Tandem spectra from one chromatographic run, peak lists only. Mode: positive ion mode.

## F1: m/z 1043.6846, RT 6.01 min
strong (>30%): 522.354
medium (5-30%): 104.105 184.072 504.343 523.358
weak (<5%): 524.361

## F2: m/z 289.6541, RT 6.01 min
strong (>30%): 124.998 184.072 214.940 256.004
medium (5-30%): 102.094 104.103 105.068 107.084 109.101 163.015 164.983 170.914 181.020 188.924 190.960 196.934 206.934 212.945 215.184 229.988 231.928 232.949 237.991 240.099 240.956 241.102 252.952 257.003 258.020 260.003 270.960 272.992 274.013 274.991 276.014 282.013

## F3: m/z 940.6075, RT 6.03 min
strong (>30%): 485.262 544.336
medium (5-30%): 104.105 184.073 486.267 522.354 545.340 546.343
weak (<5%): 146.981 487.266 504.346 523.358

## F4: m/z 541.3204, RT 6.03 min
strong (>30%): 104.106 485.262
medium (5-30%): 144.079 146.981 184.073 240.098 339.222 339.289 379.308 441.238 475.212 486.266 504.344
weak (<5%): 86.094 105.106 125.000 163.016 198.967 216.977 248.240 334.960 340.286 380.314 445.276 504.277 505.348

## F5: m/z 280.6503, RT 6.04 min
strong (>30%): 104.106 112.990 172.953 184.073 190.962 216.977
medium (5-30%): 98.983 118.920 124.997 131.002 136.933 149.012 154.938 162.942 166.061 180.957 192.960 198.966 210.963 214.964 219.055 228.978 244.029
weak (<5%): 95.064 133.097 140.921 163.937 167.021 188.925 205.951 213.976 216.909 226.014 231.968 246.996 258.040

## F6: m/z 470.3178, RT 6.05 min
strong (>30%): 85.026 98.983 133.101 144.099 155.009 183.064 189.165 327.286
medium (5-30%): 91.053 105.070 107.081 117.069 119.083 121.100 123.115 129.070 131.086 135.116 143.086 145.100 157.099 159.116 161.131 171.116 173.020 173.135 175.148 183.110 191.182 201.161 205.156 217.154 235.168 328.288 411.253 425.341

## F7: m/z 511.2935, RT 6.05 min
strong (>30%): 339.288
medium (5-30%): 98.982 155.009 173.020 265.251 340.293
weak (<5%): 95.083 109.100 121.098 135.116 184.073 247.241 341.295

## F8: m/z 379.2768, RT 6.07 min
strong (>30%): 91.054 93.068 95.083 105.068 107.084 109.098 113.056 119.083 121.100 131.083 135.115 145.099 157.101
medium (5-30%): 79.053 95.046 117.068 123.116 129.070 133.100 135.078 137.131 143.084 147.114 148.121 149.131 159.116 161.129 171.114 173.132 175.146 185.130 187.146 213.159 245.227 283.244 301.254

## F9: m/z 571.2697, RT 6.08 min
strong (>30%): 112.074 192.102 201.051 225.055 310.144 336.156 338.137 373.108 401.099 458.195 486.192
medium (5-30%): 135.042 140.107 149.018 166.087 166.120 168.102 173.059 175.038 199.072 202.056 223.075 229.054 251.066 255.065 272.128 311.144 319.097 337.162 339.142 345.113 374.109 402.102 459.196 487.193 488.195

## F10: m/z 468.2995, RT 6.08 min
strong (>30%): 98.983 155.009
medium (5-30%): 173.020 229.047 327.289
weak (<5%): 156.011 296.295 328.292

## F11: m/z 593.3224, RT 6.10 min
strong (>30%): 180.100 301.153
medium (5-30%): 181.105 302.157
weak (<5%): 273.160 308.124 466.237 467.238

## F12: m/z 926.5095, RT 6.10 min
strong (>30%): 371.138 484.222 597.305 668.343
medium (5-30%): 143.115 171.112 183.145 203.136 211.147 242.151 260.159 270.180 274.086 313.184 313.221 324.226 343.143 359.228 372.143 412.253 451.276 456.233 457.223 485.226 486.225 491.270 582.364 598.307 653.389 669.344 670.344 739.378 740.381 754.451 810.414 825.490

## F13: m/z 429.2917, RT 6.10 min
strong (>30%): 229.158 267.173 285.183 315.230 393.277 411.289
medium (5-30%): 107.084 119.085 121.064 125.096 133.100 139.111 145.100 147.116 149.096 159.116 165.128 169.100 173.095 181.120 185.131 187.145 191.140 193.120 199.147 203.143 211.147 223.148 225.162 239.179 243.170 268.179 295.205 297.219 394.282 412.291

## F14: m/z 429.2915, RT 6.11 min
strong (>30%): 229.159 267.174 393.279 411.289
medium (5-30%): 107.084 109.063 109.099 121.062 133.100 145.100 147.115 159.116 161.131 165.126 171.116 173.095 173.130 181.122 183.116 183.135 185.131 187.147 191.141 197.131 203.142 211.147 225.165 239.178 243.172 249.163 285.183 295.206 297.219 315.229 394.284 412.291

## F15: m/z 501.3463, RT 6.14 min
strong (>30%): 327.282 499.339 499.372
medium (5-30%): 121.099 128.109 134.100 144.077 145.100 173.126 176.994 185.036 205.157 277.176 328.300 335.252 340.295 341.298 415.322 429.314 437.308 459.253 465.313 470.362 498.359

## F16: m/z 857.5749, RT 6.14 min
strong (>30%): 315.231 429.299
medium (5-30%): 229.157 316.239 411.287 430.301
weak (<5%): 181.119 267.174 279.215 297.222 298.224 393.277 411.207 412.293 431.302

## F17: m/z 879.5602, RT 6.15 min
strong (>30%): 451.278 469.291
medium (5-30%): 109.105 415.280 415.308 419.272 429.295 430.288 452.288 453.294 470.292 501.357
weak (<5%): 143.070 156.072 249.127 401.229 504.366 879.555

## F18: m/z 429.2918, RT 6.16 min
strong (>30%): 173.094 229.157 267.174 285.184 315.232 393.279 411.289 412.291
medium (5-30%): 95.084 107.082 109.064 111.078 121.064 121.100 125.095 133.098 145.099 147.117 159.078 159.117 161.130 163.110 165.125 171.117 175.148 181.120 185.131 187.144 197.129 199.146 201.163 211.148 247.171 295.206 297.221 429.297

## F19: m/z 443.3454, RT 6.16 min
strong (>30%): 165.091
medium (5-30%): 105.070 109.098 133.100 135.114 137.093 145.099 147.115 149.095 149.131 153.094 161.093 163.151 166.087 171.117 175.114 177.088 177.127 177.167 178.029 178.052 187.146 189.161 191.106 201.092 203.106 205.122 205.192 213.163 215.175 244.143 249.178 326.211 425.339 441.313 443.346

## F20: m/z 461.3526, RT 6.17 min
strong (>30%): 165.090
medium (5-30%): 109.099 131.083 135.077 137.130 149.093 159.114 161.098 161.126 163.148 166.093 169.099 175.031 177.086 187.110 189.134 191.111 201.168 203.106 205.122 217.120 217.193 220.140 221.113 231.133 345.238
weak (<5%): 93.069 107.070 135.116 148.058 165.048 175.115 180.101 187.075 245.153 459.351

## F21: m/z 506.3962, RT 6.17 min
strong (>30%): 104.105 506.404
medium (5-30%): 132.100
weak (<5%): 105.110 184.072 503.352

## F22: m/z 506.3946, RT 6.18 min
strong (>30%): 104.105
medium (5-30%): 132.100
weak (<5%): 105.109 133.102

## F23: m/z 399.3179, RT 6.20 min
strong (>30%): 137.059 177.089
medium (5-30%): 85.029 95.087 113.961 115.962 116.969 117.954 123.080 133.098 133.971 135.078 138.066 148.958 156.990 161.129 163.072 173.131 178.097 187.012 191.107 192.115 227.179 247.931 252.012 259.119 287.948 309.955 337.201 363.219 373.962 375.962 382.302 395.966 396.966 397.303

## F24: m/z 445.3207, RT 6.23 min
strong (>30%): 151.074 191.107
medium (5-30%): 152.077 178.047 189.090 192.112 205.122 429.387
weak (<5%): 108.053 119.084 123.078 130.088 135.118 137.128 149.096 149.130 163.145 165.084 175.119 176.082 177.092 177.128 177.160 189.127 196.060 201.118 203.107 206.122 219.139 229.074 231.136 231.213 239.113 345.290 363.220 443.350

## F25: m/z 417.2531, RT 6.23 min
strong (>30%): 137.059 177.090 315.224 337.207
medium (5-30%): 95.086 122.096 131.087 135.113 138.065 139.068 143.087 147.119 151.069 159.116 161.129 162.136 163.075 165.093 175.071 178.094 187.107 191.106 192.112 203.108 255.207 299.182 313.210 317.241 319.199 323.265 341.242 355.212 357.247 359.255 401.274 415.237

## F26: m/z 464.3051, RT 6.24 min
strong (>30%): 292.298
medium (5-30%): 109.098 133.097 136.076 149.092 155.008 165.056 167.062 189.128 189.167 191.108 225.042 279.079 293.302 297.191 310.316 311.311 327.289 390.288 445.295
weak (<5%): 111.080 266.277 267.169 293.235 335.176

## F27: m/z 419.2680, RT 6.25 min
strong (>30%): 137.057 177.091 315.230 317.243 357.238 359.254 401.263 417.262
medium (5-30%): 81.068 95.087 104.109 109.068 118.078 119.088 123.115 125.021 131.085 134.026 138.066 151.078 151.111 157.097 159.118 163.078 213.169 220.109 233.087 246.991 319.193 337.208 339.233 341.243 358.247 369.193 370.212 381.307

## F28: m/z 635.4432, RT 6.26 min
strong (>30%): 337.204 355.216
medium (5-30%): 225.080 261.101 338.208 339.185 353.184 356.221 357.213 373.230
weak (<5%): 134.058 135.036 171.113 243.081 243.213 317.213 319.197 320.205 321.234 335.175 337.129 340.193 352.181 355.159 367.165 369.187 371.199 373.179 378.227 599.363

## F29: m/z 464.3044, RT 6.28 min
strong (>30%): 292.299
medium (5-30%): 155.008 293.301 310.311 311.313 390.275 446.302
weak (<5%): 82.067 95.078 98.984 123.113 138.133 149.095 150.092 151.073 165.086 182.187 189.128 196.056 464.311

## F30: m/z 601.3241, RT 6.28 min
strong (>30%): 341.304
medium (5-30%): 155.011 342.307
weak (<5%): 95.085 98.984 109.100 173.020 261.035 267.267 335.074 343.309

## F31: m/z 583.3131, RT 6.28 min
strong (>30%): 155.010 341.303 558.018
medium (5-30%): 95.083 98.982 109.097 121.096 156.002 165.089 173.019 180.103 216.193 258.003 267.266 285.270 293.147 317.050 317.215 342.301 429.317 475.987 581.371 581.410
weak (<5%): 145.101 195.101 373.217 413.982 537.369 561.298 565.332

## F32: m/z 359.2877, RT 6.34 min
strong (>30%): 107.085 109.100 121.100 135.116 147.116 149.132
medium (5-30%): 93.068 95.085 105.068 119.084 133.100 136.119 145.103 150.135 151.111 159.116 161.131 163.112 163.147 167.104 173.131 175.147 177.124 181.119 187.147 189.165 195.135 201.166 203.178 207.140 209.153 213.161 227.179 249.181 323.272 359.292

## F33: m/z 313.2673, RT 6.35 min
strong (>30%): 91.052 93.066 95.084 105.067 107.084 109.101 119.084 121.101 133.100 135.114 147.117
medium (5-30%): 79.052 95.049 96.088 97.063 97.099 103.055 109.061 113.059 122.102 123.112 124.112 134.103 136.114 137.132 149.131 161.131 165.161 175.149 191.178 217.196 219.209 260.244 277.246 294.239 295.263

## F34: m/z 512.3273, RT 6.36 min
strong (>30%): 121.100 135.115 136.038 149.132 154.048 163.146 177.126 184.071 189.162 236.090 250.109 318.168 323.274 341.283 494.323
medium (5-30%): 107.084 133.100 147.116 159.116 161.132 163.110 175.148 191.142 201.165 203.179 213.163 215.180 218.080 231.173 245.189 262.108 264.122 304.153 330.169 342.285 495.328

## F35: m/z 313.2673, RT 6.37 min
strong (>30%): 81.068 91.052 93.068 95.083 105.068 107.084 109.101 119.083 121.099 133.100 135.115 147.115
medium (5-30%): 79.053 85.026 87.041 95.047 96.087 97.063 97.101 106.072 111.079 113.059 122.102 123.114 125.095 131.085 136.120 137.094 137.133 149.131 151.145 161.133 175.145 219.212 259.243 295.264

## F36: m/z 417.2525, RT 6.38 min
strong (>30%): 137.057 177.089 315.228 339.226 357.241 370.308
medium (5-30%): 81.069 95.083 105.069 107.084 109.100 133.100 135.117 147.115 150.090 161.131 163.074 165.096 175.072 187.145 191.104 199.145 201.160 213.159 215.178 253.195 302.283 316.233 317.238 323.269 356.328 358.245 371.317 387.341 400.319 415.248

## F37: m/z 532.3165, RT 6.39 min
strong (>30%): 372.252
medium (5-30%): 166.050 242.117 260.128 326.245 354.241 355.244 373.256
weak (<5%): 135.112 136.038 216.138 219.207 230.150 243.121 246.077 264.087 374.255

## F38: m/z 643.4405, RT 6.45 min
strong (>30%): 317.207
medium (5-30%): 318.211 349.234
weak (<5%): 97.066 115.072 188.084 278.227 319.221 341.305 343.226 347.195 349.181 350.236 351.182 357.135 367.158 557.285 640.374

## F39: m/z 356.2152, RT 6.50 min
strong (>30%): 135.042
medium (5-30%): 103.053 109.099 131.048 132.054 133.099 135.003 136.043 157.061 161.062 173.060 185.059 199.116 206.113 206.153 215.102
weak (<5%): 91.050 111.083 129.070 145.063 154.125 161.129 169.099 175.108 183.076 185.090 186.064 187.153 211.160 235.108

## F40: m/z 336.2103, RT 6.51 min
strong (>30%): 108.044 136.038
medium (5-30%): 93.072 95.077 109.100 154.051 165.129 171.109 186.985 209.073 220.097 248.888 292.225 311.193 318.202 319.199

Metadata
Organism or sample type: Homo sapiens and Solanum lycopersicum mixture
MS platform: maXis
Extract: 70/30 methanol/water, SPE Oasis HLB
Material: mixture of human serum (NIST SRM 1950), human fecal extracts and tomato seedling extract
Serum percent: 0
Study: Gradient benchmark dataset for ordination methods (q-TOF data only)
